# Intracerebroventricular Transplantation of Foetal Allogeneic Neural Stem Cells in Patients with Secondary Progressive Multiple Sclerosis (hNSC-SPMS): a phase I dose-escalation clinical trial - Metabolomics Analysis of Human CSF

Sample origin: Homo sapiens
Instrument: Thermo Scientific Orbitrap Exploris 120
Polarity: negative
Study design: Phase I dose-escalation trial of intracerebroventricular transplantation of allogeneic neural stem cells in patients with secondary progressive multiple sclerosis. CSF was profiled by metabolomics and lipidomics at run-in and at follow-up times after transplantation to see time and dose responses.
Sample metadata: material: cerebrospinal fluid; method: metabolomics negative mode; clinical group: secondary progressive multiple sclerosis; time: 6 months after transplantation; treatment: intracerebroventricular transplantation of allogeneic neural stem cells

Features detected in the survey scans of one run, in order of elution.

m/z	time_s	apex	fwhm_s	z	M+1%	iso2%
423.074	39	1.8e5	3	-	-	-
169.832	39	1.7e5	2	-	-	-
515.993	39	1.7e5	2	-	-	-
837.506	39	1.4e5	1	-	-	-
692.670	39	1.3e5	1	-	-	-
801.339	39	1.3e5	1	-	-	-
125.946	39	1.3e5	2	-	-	-
783.671	39	1.2e5	2	-	-	-
310.103	39	1.0e5	3	-	-	-
623.331	39	9.9e4	2	-	-	-
834.677	39	9.1e4	3	-	-	-
425.071	39	8.8e4	3	-	-	-
731.333	39	8.6e4	1	-	-	-
337.078	39	8.1e4	2	-	-	-
355.984	39	8.0e4	2	-	-	-
148.864	39	1.3e6	1	-	-	-
248.966	39	2.2e5	1	-	-	-
170.833	39	1.7e5	3	-	-	-
170.911	39	1.3e5	1	-	-	-
204.825	39	8.2e5	1	-	-	-
182.947	39	6.6e5	1	-	-	-
154.934	39	5.5e5	1	-	-	-
184.944	39	5.4e5	1	-	-	-
228.953	39	4.3e5	1	-	-	-
168.914	39	2.3e5	1	-	-	-
120.032	40	2.8e5	2	-	-	-
332.751	40	1.1e6	1	-	-	-
508.624	40	9.2e5	1	-	-	-
450.665	40	6.6e5	1	-	-	-
104.035	40	1.7e5	3	-	-	-
284.775	40	1.3e6	1	-	-	-
286.772	40	1.1e6	1	-	-	-
282.778	40	1.1e6	1	-	-	-
260.979	40	6.5e5	1	-	-	-
262.976	40	4.2e5	1	-	-	-
192.988	40	3.8e5	1	-	-	-
108.902	40	3.6e5	1	-	-	-
124.991	40	6.3e5	5	-	-	-
200.973	41	1.3e6	1	-	-	-
350.963	41	1.3e6	1	-	-	-
